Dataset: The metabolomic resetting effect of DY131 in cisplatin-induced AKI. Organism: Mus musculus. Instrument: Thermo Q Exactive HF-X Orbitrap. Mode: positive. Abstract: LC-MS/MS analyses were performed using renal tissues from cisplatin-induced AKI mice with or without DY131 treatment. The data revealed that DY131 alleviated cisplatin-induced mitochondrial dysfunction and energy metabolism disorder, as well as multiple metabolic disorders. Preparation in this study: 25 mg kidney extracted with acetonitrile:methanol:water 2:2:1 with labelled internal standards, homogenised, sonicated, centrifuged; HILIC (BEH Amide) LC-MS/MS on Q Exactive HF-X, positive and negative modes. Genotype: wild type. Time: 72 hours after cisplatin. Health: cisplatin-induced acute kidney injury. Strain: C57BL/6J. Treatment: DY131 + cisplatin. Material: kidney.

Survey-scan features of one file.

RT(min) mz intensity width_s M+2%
5.48 208.2 1.6e5 37 -
5.48 201.0 4.6e4 12 -
5.48 195.0 4.1e4 11 -
5.50 111.1 3.1e5 17 -
5.50 128.1 2.2e5 13 -
5.50 98.1 1.1e5 8 -
5.50 299.1 1.1e5 7 -
5.50 101.1 8.8e4 13 -
5.50 240.0 7.2e4 7 -
5.50 186.0 5.2e4 10 -
5.50 430.1 3.4e4 12 -
5.51 315.0 2.6e5 6 -
5.51 75.1 1.2e5 5 -
5.51 200.1 1.2e5 5 -
5.51 310.1 1.0e5 15 -
5.51 146.0 6.8e4 9 -
5.53 255.1 2.6e5 4 -
5.53 307.0 7.6e4 11 -
5.53 70.1 6.9e4 4 -
5.54 339.1 1.9e5 3 -
5.57 290.0 3.8e5 4 -
5.57 387.9 3.5e5 4 -
5.57 140.0 1.5e5 15 -
5.57 265.0 1.4e5 4 -
5.59 280.9 2.4e5 7 -
5.59 378.8 1.3e5 7 -
5.59 376.9 9.8e4 8 -
5.59 583.9 9.6e4 5 -
5.60 488.8 1.8e5 5 -
5.60 586.8 1.2e5 5 -
5.60 220.9 1.1e5 6 -
5.60 490.9 6.8e4 7 -
5.60 394.9 6.4e4 7 -
5.62 1020.7 3.7e5 4 -
5.62 1018.7 3.6e5 4 -
5.62 486.8 3.5e5 5 -
5.62 826.8 2.7e5 4 -
5.62 112.9 2.6e5 6 -
5.62 728.8 2.6e5 4 -
5.62 201.9 1.8e5 8 -
5.62 318.9 1.7e5 5 -
5.62 768.7 1.7e5 4 -
5.62 388.9 1.2e5 5 -
5.62 194.9 1.0e5 6 -
5.63 192.9 3.9e5 7 -
5.63 570.8 3.8e5 5 -
5.63 316.9 3.5e5 6 -
5.63 472.8 3.0e5 5 -
5.63 584.8 2.9e5 5 -
5.63 912.7 1.9e5 4 -
5.63 806.7 1.2e5 5 -
5.63 902.6 8.5e4 4 -
5.63 82.0 6.7e4 6 -
5.63 124.1 5.0e4 8 -
5.65 392.9 3.3e5 8 -
5.65 218.9 2.7e5 10 -
5.65 274.9 1.8e5 8 -
5.65 804.7 1.7e5 6 -
5.65 624.7 1.4e5 5 -
5.65 428.8 1.3e5 8 -
5.65 608.7 1.2e5 6 -
5.65 414.9 1.1e5 7 -
5.65 706.7 1.0e5 6 -
5.65 610.8 8.3e4 6 -
5.66 156.0 2.7e5 5 -
5.66 294.9 2.7e5 11 -
5.66 330.8 2.0e5 5 -
5.66 412.8 1.5e5 8 -
5.66 150.9 4.9e4 3 -
5.68 314.8 2.2e5 5 -
5.68 119.1 1.3e5 11 -
5.68 370.8 1.0e5 4 -
5.68 121.0 9.4e4 8 -
5.68 246.1 7.6e4 3 -
5.68 232.8 7.6e4 4 -
5.68 276.8 5.7e4 4 -
5.70 160.9 2.7e5 9 -
5.70 227.1 2.4e4 6 -
5.71 79.0 2.3e4 10 -
5.73 193.0 2.2e4 22 -
5.73 216.9 1.6e4 6 -
5.73 433.3 9.8e3 8 -
5.74 162.1 7.1e4 7 -
5.74 279.1 5.0e4 7 -
5.74 103.1 4.9e4 8 -
5.74 158.1 2.8e4 8 -
5.74 419.3 2.3e4 26 -
5.74 75.0 2.1e4 14 -
5.74 74.1 2.0e4 8 -
5.74 225.2 1.9e4 10 -
5.74 354.8 1.6e4 4 -
5.74 200.0 1.6e4 12 -
5.76 199.0 5.1e4 16 -
5.76 159.1 4.6e4 10 -
5.76 536.2 2.1e4 22 -
5.77 150.1 5.0e4 28 -
5.79 288.2 3.2e4 8 -
5.79 270.1 2.7e4 7 -
5.80 208.2 1.7e5 12 -
5.80 229.2 1.0e5 9 -
5.80 197.1 9.9e4 5 -
5.80 241.0 3.0e4 25 -
5.80 253.2 1.8e4 5 -
5.82 217.1 3.1e5 4 -
5.82 127.1 3.0e5 27 -
5.82 139.1 4.5e4 25 -
5.82 259.1 2.8e4 13 -
5.82 325.1 2.4e4 5 -
5.82 175.0 2.4e4 8 -
5.82 183.1 2.4e4 24 -
5.82 212.9 1.7e4 11 -
5.82 346.2 1.5e4 8 -
5.84 186.1 2.3e5 3 -
5.84 268.1 2.3e5 4 -
5.84 166.1 8.5e4 28 -
5.84 177.1 5.9e4 4 -
5.84 157.1 5.4e4 10 -
5.84 306.0 2.3e4 4 -
5.85 165.1 3.2e5 30 -
5.85 288.2 3.8e4 14 -
5.85 194.1 3.2e4 13 -
5.87 84.1 2.8e5 5 -
5.87 257.1 2.6e5 6 -
5.87 256.1 1.1e5 11 -
5.87 159.2 1.0e5 4 -
5.87 168.3 6.4e4 4 -
5.87 223.1 4.4e4 17 -
5.87 175.0 2.6e4 5 -
5.87 107.1 1.9e4 21 -
5.87 328.2 1.4e4 9 -
5.88 169.3 2.5e5 4 -
5.88 291.0 4.7e4 5 -
5.88 457.2 4.2e4 6 -
5.88 74.1 2.6e4 18 -
5.90 228.1 3.0e5 4 -
5.90 117.1 1.8e5 5 -
5.90 267.1 1.6e5 5 -
5.90 100.1 1.3e5 24 -
5.90 145.1 9.1e4 26 -
5.90 113.1 8.4e4 6 -
5.90 89.1 6.4e4 28 -
5.90 195.0 4.7e4 9 -
5.90 362.1 3.7e4 4 -
5.90 225.2 3.6e4 12 -
5.92 132.9 6.9e4 6 -
5.92 236.1 3.5e4 15 -
5.92 274.2 2.3e4 9 -
5.92 210.1 1.1e4 13 -
5.93 143.1 9.6e4 11 -
5.93 403.3 6.9e4 4 -
5.93 430.1 3.1e4 7 -
5.93 327.2 1.5e4 8 -
5.93 369.7 1.4e4 5 -
5.95 124.1 1.3e5 15 -
5.95 168.1 1.1e5 14 -
5.95 320.2 7.4e4 5 -
5.95 207.1 4.7e4 7 -
5.95 194.1 4.5e4 5 -
5.95 669.4 2.2e4 6 -
5.96 97.1 1.3e5 26 -
5.96 640.0 2.1e4 6 -
5.96 625.0 1.9e4 7 -
5.96 172.1 1.8e4 20 -
5.96 654.4 1.3e4 4 -
5.96 654.7 1.2e4 8 -
5.98 176.1 9.6e4 5 -
5.98 292.2 2.9e4 5 -
5.98 610.3 1.8e4 6 -
5.98 581.3 1.5e4 6 -
6.00 137.1 1.1e5 23 -
6.00 88.1 5.2e4 27 -
6.00 244.1 4.1e4 4 -
6.00 225.2 3.8e4 8 -
6.00 106.1 3.6e4 21 -
6.00 212.2 1.9e4 19 -
6.01 141.1 2.0e5 27 -
6.01 121.1 1.2e5 8 -
6.01 242.1 1.2e5 6 -
6.01 152.1 8.1e4 21 -
6.01 610.7 1.9e4 7 -
6.01 298.1 1.8e4 21 -
6.03 87.1 2.1e5 21 -
6.03 182.1 1.3e5 6 -
6.03 95.1 6.2e4 27 -
6.03 189.1 4.5e4 4 -
6.03 238.2 1.9e4 12 -
6.03 774.4 1.2e4 6 -
6.05 226.2 9.0e4 19 -
6.05 344.2 7.9e4 3 -
6.05 190.1 5.9e4 9 -
6.05 262.1 5.7e4 5 -
6.05 164.1 5.2e4 21 -
6.05 175.1 5.1e4 12 -
6.05 94.1 4.5e4 27 -
6.05 81.0 4.1e4 8 -
6.05 211.0 2.9e4 11 -
6.05 191.2 1.8e4 11 -
6.05 217.1 1.7e4 4 -
6.05 75.1 1.5e4 9 -
6.06 236.1 7.5e4 5 -
